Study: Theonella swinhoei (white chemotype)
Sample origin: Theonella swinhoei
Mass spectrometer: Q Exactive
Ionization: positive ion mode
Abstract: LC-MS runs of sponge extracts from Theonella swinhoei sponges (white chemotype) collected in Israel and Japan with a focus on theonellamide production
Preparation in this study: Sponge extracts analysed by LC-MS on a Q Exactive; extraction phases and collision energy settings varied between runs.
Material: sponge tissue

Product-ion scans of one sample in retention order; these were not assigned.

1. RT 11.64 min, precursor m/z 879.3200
153.070; 1 / 165.069; 9 / 166.077; 17 / 167.082; 2 / 179.086; 1 / 181.101; 35 / 182.104; 7 / 191.085; 5 / 194.073; 7 / 209.096; 100 / 210.099; 14 / 212.009; 1 / 219.091; 5 / 226.122; 12 / 227.125; 2 / 559.680; 1 / 588.069; 1 / 866.232; 1

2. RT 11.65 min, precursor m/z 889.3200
165.070; 8 / 166.078; 16 / 167.082; 2 / 179.086; 1 / 181.101; 33 / 182.105; 6 / 184.112; 1 / 191.086; 4 / 194.073; 9 / 209.096; 100 / 210.099; 17 / 211.104; 1 / 212.008; 1 / 214.005; 1 / 219.092; 4 / 226.101; 1 / 226.122; 17 / 227.126; 4

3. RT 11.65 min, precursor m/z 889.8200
165.070; 9 / 166.077; 18 / 167.082; 2 / 181.101; 32 / 182.105; 4 / 184.112; 1 / 191.084; 3 / 194.073; 9 / 209.096; 100 / 210.099; 17 / 211.103; 1 / 214.004; 1 / 219.092; 2 / 226.122; 18 / 227.126; 2 / 759.902; 1

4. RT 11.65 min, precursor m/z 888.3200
153.070; 1 / 165.070; 8 / 166.078; 13 / 167.082; 2 / 181.101; 33 / 182.104; 5 / 184.112; 2 / 191.085; 5 / 194.072; 7 / 198.127; 1 / 209.096; 100 / 210.099; 17 / 214.005; 2 / 219.091; 4 / 226.122; 19 / 227.126; 2 / 445.963; 1 / 875.274; 2

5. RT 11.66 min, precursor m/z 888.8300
159.070; 1 / 165.070; 9 / 166.078; 15 / 167.081; 2 / 181.101; 32 / 182.105; 6 / 184.112; 2 / 191.086; 3 / 194.072; 7 / 209.096; 100 / 210.099; 17 / 211.103; 2 / 219.093; 2 / 226.122; 21 / 227.125; 2 / 485.658; 2 / 675.721; 2 / 688.207; 2

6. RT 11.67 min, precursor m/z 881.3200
165.070; 9 / 166.078; 18 / 167.082; 2 / 181.101; 38 / 182.105; 3 / 191.086; 2 / 194.072; 9 / 209.096; 100 / 210.099; 9 / 212.008; 2 / 226.122; 16 / 441.180; 2 / 470.318; 2 / 585.195; 3

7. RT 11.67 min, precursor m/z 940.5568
74.106; 4 / 315.329; 4 / 341.820; 5 / 360.392; 4 / 409.912; 4 / 437.930; 4 / 896.564; 100 / 897.568; 63 / 898.565; 15 / 938.840; 6

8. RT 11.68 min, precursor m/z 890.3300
139.015; 2 / 165.070; 6 / 166.078; 18 / 181.101; 31 / 182.105; 4 / 191.085; 3 / 194.072; 2 / 209.096; 100 / 210.100; 20 / 226.122; 18 / 243.057; 3

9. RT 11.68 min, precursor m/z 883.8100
165.070; 3 / 166.077; 14 / 177.227; 2 / 181.101; 30 / 182.104; 3 / 194.074; 3 / 209.096; 100 / 210.099; 14 / 219.092; 4 / 226.123; 15 / 264.073; 2 / 265.720; 3 / 301.136; 3 / 458.735; 3 / 460.557; 3 / 530.500; 3 / 572.664; 3 / 777.762; 4

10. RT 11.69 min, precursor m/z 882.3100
165.070; 10 / 166.077; 13 / 179.086; 2 / 181.101; 30 / 182.105; 3 / 194.073; 5 / 209.096; 100 / 210.099; 15 / 212.007; 3 / 219.135; 2 / 226.122; 11 / 306.295; 2 / 325.288; 2 / 401.397; 2 / 443.882; 2 / 729.173; 3 / 761.250; 3 / 784.427; 3

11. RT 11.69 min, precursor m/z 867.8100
120.081; 5 / 165.070; 5 / 166.078; 17 / 180.906; 2 / 181.101; 30 / 182.105; 3 / 191.086; 4 / 194.073; 7 / 209.096; 100 / 210.099; 19 / 226.122; 11 / 256.317; 3 / 356.690; 3 / 783.296; 4 / 824.340; 4 / 826.355; 4

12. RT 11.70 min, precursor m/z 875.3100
165.070; 10 / 166.078; 18 / 179.084; 2 / 181.101; 31 / 182.105; 4 / 184.112; 2 / 191.085; 3 / 194.072; 11 / 207.112; 2 / 209.096; 100 / 210.099; 18 / 212.006; 2 / 214.006; 2 / 219.091; 2 / 226.121; 16 / 227.126; 3 / 311.358; 2 / 474.748; 3

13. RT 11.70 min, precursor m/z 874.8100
165.070; 4 / 166.077; 12 / 181.101; 29 / 182.105; 2 / 184.111; 2 / 191.084; 3 / 194.072; 7 / 209.096; 100 / 210.099; 14 / 226.122; 14 / 411.096; 2 / 495.749; 2 / 819.409; 3

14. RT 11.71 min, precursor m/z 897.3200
169.101; 6 / 179.085; 6 / 181.102; 5 / 197.096; 23 / 207.114; 5 / 209.095; 18 / 212.005; 6 / 214.006; 6 / 224.107; 28 / 225.091; 100 / 226.094; 22 / 253.122; 91 / 254.126; 8 / 288.257; 4 / 398.672; 5 / 617.431; 6 / 672.055; 5 / 712.640; 5

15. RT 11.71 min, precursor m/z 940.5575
92.113; 31 / 213.751; 6 / 896.564; 100 / 897.569; 69 / 898.562; 28

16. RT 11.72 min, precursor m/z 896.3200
166.077; 5 / 169.101; 5 / 179.085; 5 / 181.101; 11 / 197.096; 15 / 209.096; 13 / 212.007; 5 / 214.003; 3 / 224.107; 25 / 225.070; 5 / 225.091; 100 / 225.126; 3 / 226.094; 13 / 242.116; 4 / 253.122; 73 / 254.126; 7 / 273.804; 3 / 615.281; 3

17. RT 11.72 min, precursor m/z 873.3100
127.902; 2 / 165.070; 5 / 166.078; 17 / 181.101; 26 / 191.086; 2 / 194.073; 4 / 204.863; 2 / 209.096; 100 / 210.099; 16 / 226.122; 18 / 256.072; 2 / 265.874; 2 / 277.061; 3 / 333.762; 2 / 410.304; 3 / 566.253; 3 / 765.288; 3 / 861.339; 3

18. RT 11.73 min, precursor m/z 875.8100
165.070; 5 / 166.078; 16 / 181.101; 33 / 184.111; 3 / 194.072; 5 / 209.096; 100 / 210.100; 18 / 226.123; 14 / 252.050; 3 / 317.148; 3 / 340.101; 4 / 387.445; 3 / 390.316; 4 / 660.430; 4 / 689.134; 4 / 713.014; 4 / 790.273; 6 / 803.205; 4

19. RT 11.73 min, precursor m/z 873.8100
141.038; 2 / 165.070; 4 / 166.077; 15 / 181.101; 33 / 184.112; 5 / 191.085; 3 / 194.072; 7 / 209.096; 100 / 210.099; 15 / 212.006; 3 / 219.089; 3 / 226.123; 12 / 227.125; 3 / 368.957; 3 / 752.264; 4 / 760.361; 4

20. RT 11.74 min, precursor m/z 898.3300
169.102; 4 / 181.101; 7 / 197.096; 21 / 207.113; 5 / 209.096; 14 / 212.007; 5 / 214.005; 7 / 224.107; 25 / 225.091; 100 / 226.094; 20 / 253.122; 72 / 254.125; 14 / 628.112; 4 / 653.184; 7 / 753.311; 4 / 779.199; 6 / 851.784; 4 / 855.283; 21

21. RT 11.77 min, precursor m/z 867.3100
120.080; 7 / 137.141; 3 / 144.887; 3 / 165.070; 6 / 166.078; 18 / 181.101; 42 / 184.113; 4 / 186.088; 4 / 194.072; 5 / 209.096; 100 / 210.099; 11 / 226.122; 11 / 235.732; 5 / 237.969; 4 / 545.242; 5 / 824.354; 7

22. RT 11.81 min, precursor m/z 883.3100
151.120; 4 / 164.817; 5 / 165.070; 5 / 166.078; 5 / 181.101; 34 / 181.890; 5 / 209.096; 100 / 210.099; 15 / 212.007; 6 / 214.005; 10 / 226.122; 11 / 256.264; 6 / 394.836; 6 / 689.723; 11

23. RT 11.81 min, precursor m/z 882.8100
165.070; 5 / 166.077; 7 / 181.101; 23 / 181.136; 4 / 194.072; 6 / 209.096; 100 / 210.099; 9 / 212.008; 8 / 214.004; 5 / 226.122; 10 / 293.035; 5 / 373.679; 6 / 452.833; 8

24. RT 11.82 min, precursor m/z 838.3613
81.083; 6 / 303.145; 7 / 340.073; 6 / 365.105; 6 / 441.841; 6 / 447.166; 6 / 474.292; 6 / 525.795; 7 / 567.261; 10 / 592.268; 100 / 593.273; 56 / 623.288; 7 / 735.291; 7 / 752.290; 7 / 794.364; 12 / 795.374; 9

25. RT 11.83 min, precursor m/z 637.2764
59.053; 6 / 89.060; 10 / 92.113; 15 / 133.086; 7 / 155.009; 9 / 311.258; 100 / 313.273; 9 / 424.332; 7 / 533.448; 13 / 562.484; 9 / 594.411; 10

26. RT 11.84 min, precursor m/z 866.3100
135.105; 3 / 165.070; 8 / 166.077; 7 / 181.101; 36 / 191.086; 4 / 194.072; 6 / 209.096; 100 / 210.100; 10 / 226.122; 10 / 235.015; 4 / 235.042; 4 / 252.828; 4 / 262.732; 4 / 302.138; 5 / 328.205; 5 / 511.232; 6 / 565.554; 5 / 824.343; 11

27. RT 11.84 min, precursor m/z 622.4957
87.116; 4 / 89.060; 6 / 92.106; 21 / 184.073; 4 / 299.258; 29 / 334.288; 5 / 370.415; 5 / 519.431; 35 / 520.430; 8 / 538.258; 10 / 578.503; 100 / 579.505; 38 / 580.510; 10

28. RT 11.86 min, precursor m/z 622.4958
59.041; 3 / 73.029; 6 / 89.060; 3 / 92.106; 16 / 104.107; 4 / 184.073; 7 / 248.213; 3 / 512.125; 4 / 515.293; 4 / 519.430; 32 / 520.433; 14 / 578.504; 100 / 579.507; 45 / 580.505; 5

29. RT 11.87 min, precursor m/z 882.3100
181.101; 15 / 209.096; 100 / 210.099; 12 / 214.004; 7 / 226.122; 10 / 260.199; 7 / 402.967; 7 / 793.243; 11

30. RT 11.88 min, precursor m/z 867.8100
120.081; 11 / 165.070; 4 / 166.077; 11 / 181.101; 37 / 191.085; 6 / 194.073; 6 / 209.096; 100 / 210.100; 24 / 211.112; 10 / 226.122; 9 / 315.665; 6 / 456.884; 6 / 736.555; 7 / 824.350; 13

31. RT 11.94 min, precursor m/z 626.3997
85.071; 4 / 86.097; 5 / 112.969; 5 / 133.086; 5 / 184.090; 5 / 185.098; 8 / 299.258; 21 / 521.258; 7 / 538.256; 20 / 539.254; 8 / 580.511; 9 / 582.408; 100 / 583.414; 50 / 584.416; 9 / 626.397; 7

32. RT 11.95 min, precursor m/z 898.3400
165.070; 5 / 166.078; 15 / 167.081; 2 / 181.101; 36 / 182.104; 4 / 184.112; 3 / 191.085; 3 / 207.114; 2 / 209.096; 100 / 210.100; 20 / 219.090; 2 / 226.123; 16 / 227.126; 3 / 250.833; 2 / 399.119; 2 / 437.818; 2 / 604.003; 3 / 796.259; 4

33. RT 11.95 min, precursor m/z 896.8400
165.070; 9 / 166.077; 12 / 181.101; 32 / 182.104; 3 / 190.052; 2 / 194.073; 4 / 209.096; 100 / 210.100; 20 / 219.092; 3 / 226.123; 12 / 271.937; 2 / 292.154; 2 / 459.791; 2

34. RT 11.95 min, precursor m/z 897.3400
165.070; 5 / 166.078; 12 / 181.101; 25 / 182.104; 3 / 184.113; 2 / 191.086; 3 / 194.072; 5 / 209.096; 100 / 210.099; 18 / 213.249; 2 / 219.091; 3 / 226.123; 13 / 356.296; 2 / 779.975; 3

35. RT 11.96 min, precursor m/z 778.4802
62.931; 3 / 63.041; 3 / 87.044; 5 / 89.060; 42 / 92.113; 7 / 133.086; 31 / 215.127; 100 / 216.131; 20 / 259.154; 31 / 303.181; 14 / 347.206; 5 / 726.232; 4 / 749.167; 4

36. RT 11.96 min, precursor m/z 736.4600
107.086; 3 / 123.081; 3 / 125.096; 3 / 133.086; 25 / 145.102; 3 / 159.116; 3 / 177.112; 3 / 183.137; 4 / 215.128; 100 / 216.131; 18 / 223.169; 4 / 241.142; 3 / 259.154; 29 / 260.157; 4 / 263.199; 3 / 303.180; 20 / 304.184; 8 / 347.206; 11

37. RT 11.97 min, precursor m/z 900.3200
138.829; 5 / 166.078; 6 / 168.937; 5 / 181.102; 35 / 209.096; 100 / 210.099; 10 / 315.893; 7 / 477.517; 9 / 502.838; 10

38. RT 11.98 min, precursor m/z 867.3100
120.081; 6 / 133.086; 7 / 165.070; 9 / 166.077; 8 / 181.101; 38 / 184.936; 4 / 209.096; 100 / 210.100; 24 / 215.129; 36 / 226.123; 8 / 259.155; 8 / 303.181; 9 / 375.661; 5 / 426.455; 6 / 472.019; 5 / 492.374; 5 / 524.061; 6 / 545.338; 6

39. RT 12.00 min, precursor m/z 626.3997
86.097; 6 / 92.113; 9 / 130.945; 5 / 184.090; 5 / 185.098; 6 / 299.258; 6 / 338.135; 5 / 394.073; 5 / 538.262; 8 / 582.409; 100 / 583.409; 39 / 584.414; 16 / 626.403; 7

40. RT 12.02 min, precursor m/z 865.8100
133.086; 14 / 154.872; 4 / 165.070; 6 / 166.078; 9 / 181.101; 29 / 209.096; 100 / 210.100; 14 / 215.128; 63 / 259.153; 16 / 303.180; 15 / 384.065; 6 / 423.797; 8 / 571.233; 7 / 656.859; 8 / 662.574; 8

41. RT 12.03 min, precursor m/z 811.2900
120.081; 12 / 165.069; 2 / 166.078; 5 / 175.797; 2 / 181.101; 29 / 182.105; 2 / 184.112; 3 / 191.086; 2 / 194.073; 4 / 198.127; 2 / 209.096; 100 / 210.099; 16 / 226.122; 15 / 296.128; 2 / 570.860; 3 / 674.277; 12

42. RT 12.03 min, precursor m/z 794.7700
120.081; 17 / 130.997; 2 / 131.873; 2 / 166.078; 9 / 181.101; 26 / 182.105; 4 / 184.112; 3 / 198.129; 3 / 209.096; 100 / 210.100; 18 / 226.123; 8 / 235.246; 3 / 335.073; 5 / 493.173; 4 / 618.859; 4 / 674.274; 7

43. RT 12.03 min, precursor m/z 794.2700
120.081; 13 / 166.077; 16 / 181.101; 31 / 182.103; 4 / 191.087; 3 / 194.073; 5 / 209.096; 100 / 210.099; 23 / 226.122; 17 / 335.074; 7 / 442.727; 4 / 582.123; 4 / 646.430; 4 / 674.279; 8

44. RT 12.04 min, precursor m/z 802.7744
120.081; 12 / 165.070; 4 / 166.077; 5 / 181.101; 24 / 182.104; 4 / 184.111; 2 / 194.073; 2 / 209.096; 100 / 210.100; 15 / 226.122; 14 / 296.127; 2 / 302.284; 2 / 330.126; 2 / 399.172; 2 / 482.221; 3 / 485.547; 2 / 658.282; 3 / 674.278; 11

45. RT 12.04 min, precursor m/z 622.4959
73.029; 4 / 108.901; 2 / 184.073; 5 / 519.431; 31 / 520.435; 19 / 563.422; 4 / 578.504; 100 / 579.507; 46 / 580.510; 9

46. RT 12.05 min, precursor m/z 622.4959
89.060; 4 / 92.112; 9 / 104.107; 3 / 133.086; 3 / 136.848; 3 / 184.073; 12 / 189.042; 4 / 210.112; 3 / 212.042; 3 / 286.211; 3 / 299.257; 17 / 519.430; 46 / 520.433; 19 / 538.256; 17 / 565.242; 6 / 578.505; 100 / 579.508; 69 / 580.509; 16

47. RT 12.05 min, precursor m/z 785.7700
120.081; 9 / 154.899; 3 / 166.077; 10 / 181.101; 28 / 188.914; 4 / 209.096; 100 / 210.099; 22 / 226.122; 9 / 249.081; 4 / 550.741; 5 / 658.275; 7

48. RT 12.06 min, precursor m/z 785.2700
120.081; 12 / 127.948; 3 / 165.071; 5 / 166.077; 18 / 175.828; 3 / 181.101; 35 / 184.112; 4 / 191.084; 5 / 194.072; 11 / 209.096; 100 / 210.099; 21 / 226.122; 10 / 282.135; 4 / 362.429; 6 / 661.565; 5

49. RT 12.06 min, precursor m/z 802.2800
120.081; 10 / 165.070; 3 / 166.078; 11 / 181.101; 24 / 182.105; 2 / 184.113; 2 / 191.086; 2 / 209.096; 100 / 210.100; 15 / 212.006; 2 / 214.005; 2 / 226.123; 14 / 227.125; 2 / 296.127; 2 / 629.242; 2 / 658.284; 8 / 659.291; 2 / 674.282; 11

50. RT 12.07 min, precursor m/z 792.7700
120.081; 13 / 165.070; 3 / 166.077; 6 / 166.962; 2 / 181.101; 26 / 184.112; 2 / 194.072; 4 / 199.872; 2 / 209.096; 100 / 210.099; 11 / 212.006; 2 / 226.122; 17 / 261.038; 3 / 335.073; 6 / 419.471; 3 / 629.258; 4 / 658.271; 4 / 674.280; 12

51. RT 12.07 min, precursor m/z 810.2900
120.081; 11 / 165.070; 6 / 166.078; 9 / 181.101; 22 / 182.104; 3 / 184.112; 2 / 191.086; 2 / 194.074; 2 / 209.076; 3 / 209.096; 100 / 210.100; 19 / 226.123; 17 / 227.126; 2 / 296.129; 2 / 512.750; 2 / 629.262; 2 / 674.278; 14 / 675.278; 3

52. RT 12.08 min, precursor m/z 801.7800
120.081; 13 / 166.078; 9 / 167.085; 2 / 181.101; 24 / 182.104; 2 / 184.112; 3 / 191.086; 2 / 194.072; 5 / 209.096; 100 / 210.099; 13 / 212.006; 2 / 226.122; 15 / 296.127; 5 / 581.212; 2 / 595.242; 2 / 658.280; 8 / 674.278; 9 / 693.912; 2

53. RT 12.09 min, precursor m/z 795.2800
120.081; 13 / 165.070; 5 / 166.077; 11 / 181.101; 25 / 182.104; 4 / 184.112; 3 / 194.073; 2 / 198.129; 2 / 209.096; 100 / 210.099; 17 / 219.090; 3 / 226.123; 13 / 227.124; 3 / 242.725; 3 / 335.072; 4 / 474.161; 3 / 658.278; 12 / 674.279; 13

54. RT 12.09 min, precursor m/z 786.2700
120.081; 9 / 130.927; 3 / 165.070; 5 / 166.077; 7 / 181.101; 28 / 194.072; 5 / 209.096; 100 / 210.099; 12 / 226.122; 5

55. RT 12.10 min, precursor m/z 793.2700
120.081; 14 / 165.070; 3 / 166.077; 5 / 181.101; 29 / 182.105; 3 / 185.116; 2 / 194.073; 5 / 209.096; 100 / 210.099; 17 / 214.005; 2 / 226.123; 15 / 296.127; 2 / 335.073; 11 / 353.306; 3 / 381.440; 3 / 532.242; 3 / 668.225; 3 / 674.275; 12

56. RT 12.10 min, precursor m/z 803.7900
120.081; 12 / 165.069; 2 / 166.077; 8 / 181.101; 28 / 182.105; 2 / 184.113; 3 / 191.086; 3 / 194.072; 3 / 198.128; 2 / 209.096; 100 / 210.100; 22 / 212.006; 2 / 226.122; 21 / 227.125; 3 / 296.129; 2 / 452.745; 2 / 658.287; 9 / 674.282; 7

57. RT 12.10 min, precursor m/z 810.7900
120.081; 14 / 166.077; 10 / 167.082; 2 / 181.101; 22 / 182.105; 4 / 182.857; 1 / 184.112; 4 / 194.073; 4 / 209.096; 100 / 210.099; 19 / 212.007; 2 / 214.005; 3 / 226.123; 18 / 333.127; 2 / 658.556; 2 / 674.274; 13

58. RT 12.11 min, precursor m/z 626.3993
89.061; 3 / 117.900; 3 / 156.990; 3 / 184.073; 3 / 185.098; 12 / 236.197; 3 / 299.258; 15 / 345.378; 3 / 437.399; 3 / 477.302; 5 / 538.258; 15 / 565.246; 6 / 566.249; 4 / 580.511; 5 / 582.409; 100 / 583.411; 42 / 584.417; 15 / 626.396; 5

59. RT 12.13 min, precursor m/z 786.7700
120.081; 25 / 166.077; 9 / 181.101; 35 / 209.096; 100 / 226.122; 11 / 651.165; 10

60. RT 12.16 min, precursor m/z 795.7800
120.081; 5 / 166.077; 5 / 181.101; 27 / 194.073; 6 / 209.096; 100 / 210.099; 9 / 221.897; 5 / 226.123; 9 / 335.072; 18 / 343.071; 4 / 354.731; 4

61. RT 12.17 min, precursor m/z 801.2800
120.081; 13 / 165.069; 3 / 166.077; 12 / 181.101; 27 / 184.112; 4 / 191.086; 3 / 194.072; 3 / 198.105; 2 / 209.096; 100 / 210.100; 7 / 212.008; 2 / 214.005; 3 / 226.123; 13 / 658.279; 4

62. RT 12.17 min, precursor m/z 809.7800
120.081; 15 / 122.891; 3 / 155.175; 2 / 165.071; 4 / 166.078; 5 / 181.101; 27 / 184.112; 4 / 187.228; 3 / 194.071; 3 / 209.096; 100 / 210.100; 14 / 219.092; 3 / 226.123; 8 / 412.191; 3 / 423.364; 3 / 428.158; 4 / 616.834; 5 / 674.277; 5

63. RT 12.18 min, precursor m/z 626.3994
87.044; 3 / 89.060; 4 / 92.113; 16 / 111.842; 3 / 118.006; 4 / 133.086; 4 / 240.893; 3 / 245.003; 3 / 299.257; 7 / 477.302; 8 / 489.374; 4 / 523.331; 6 / 538.256; 17 / 566.248; 4 / 582.408; 100 / 583.412; 59 / 584.418; 26 / 626.400; 11

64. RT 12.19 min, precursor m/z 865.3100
120.081; 7 / 121.021; 4 / 166.078; 10 / 181.101; 34 / 194.073; 8 / 209.096; 100 / 210.100; 16 / 226.122; 9 / 337.865; 7 / 353.798; 8 / 469.900; 9 / 803.681; 10

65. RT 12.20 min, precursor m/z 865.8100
120.080; 9 / 166.077; 8 / 181.101; 36 / 194.071; 6 / 209.096; 100 / 210.100; 9 / 226.121; 7 / 304.019; 7 / 400.826; 7 / 456.032; 10 / 502.174; 9 / 766.882; 12

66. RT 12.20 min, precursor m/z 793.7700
115.986; 4 / 122.104; 5 / 166.077; 7 / 181.101; 18 / 184.071; 7 / 209.096; 100 / 211.053; 6 / 226.123; 12 / 335.074; 33 / 336.150; 8 / 589.589; 13

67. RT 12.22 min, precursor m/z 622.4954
86.097; 2 / 89.017; 2 / 89.060; 3 / 92.113; 4 / 133.086; 2 / 184.073; 4 / 244.783; 2 / 262.809; 2 / 310.823; 2 / 364.878; 2 / 373.886; 2 / 519.432; 34 / 520.438; 12 / 578.504; 100 / 579.508; 45 / 580.510; 9

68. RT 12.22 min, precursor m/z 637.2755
155.010; 25 / 184.073; 7 / 239.959; 7 / 311.257; 100 / 311.291; 9 / 312.261; 28 / 313.272; 27 / 533.442; 12 / 534.448; 25 / 536.700; 7 / 594.410; 30

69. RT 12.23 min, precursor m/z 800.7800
120.081; 7 / 165.070; 6 / 166.077; 6 / 181.101; 35 / 200.013; 5 / 209.096; 100 / 210.099; 13 / 226.122; 6

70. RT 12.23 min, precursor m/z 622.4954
89.060; 3 / 92.113; 6 / 123.082; 2 / 156.882; 2 / 184.073; 4 / 191.927; 2 / 237.233; 2 / 299.257; 13 / 464.894; 3 / 519.431; 44 / 520.433; 14 / 538.258; 23 / 547.235; 2 / 563.424; 3 / 565.250; 3 / 578.504; 100 / 579.507; 56 / 580.507; 13

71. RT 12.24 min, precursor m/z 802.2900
120.081; 6 / 148.981; 4 / 165.070; 6 / 166.077; 8 / 181.101; 44 / 184.074; 6 / 184.778; 5 / 209.096; 100 / 210.100; 11 / 226.121; 10 / 273.297; 6 / 330.825; 5 / 335.413; 7 / 447.748; 6 / 494.265; 5 / 508.388; 6

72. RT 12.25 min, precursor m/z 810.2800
120.080; 9 / 120.927; 3 / 122.864; 3 / 166.078; 6 / 181.101; 26 / 181.897; 3 / 184.113; 4 / 209.096; 100 / 210.099; 17 / 269.186; 5 / 297.181; 7 / 368.218; 24 / 369.220; 5 / 467.288; 35 / 468.287; 8 / 500.111; 6 / 580.371; 8 / 671.450; 5

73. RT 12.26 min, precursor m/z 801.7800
120.081; 10 / 125.885; 4 / 166.078; 8 / 181.101; 30 / 209.096; 100 / 210.099; 18 / 264.715; 8 / 535.660; 8 / 644.742; 9 / 751.639; 10 / 788.050; 10

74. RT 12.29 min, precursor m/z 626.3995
184.090; 4 / 185.098; 9 / 270.136; 3 / 299.257; 11 / 421.374; 3 / 523.334; 4 / 524.331; 4 / 538.256; 21 / 539.260; 4 / 565.244; 5 / 566.252; 4 / 580.510; 9 / 582.271; 4 / 582.409; 100 / 583.411; 50 / 584.415; 20 / 614.139; 3 / 626.394; 5
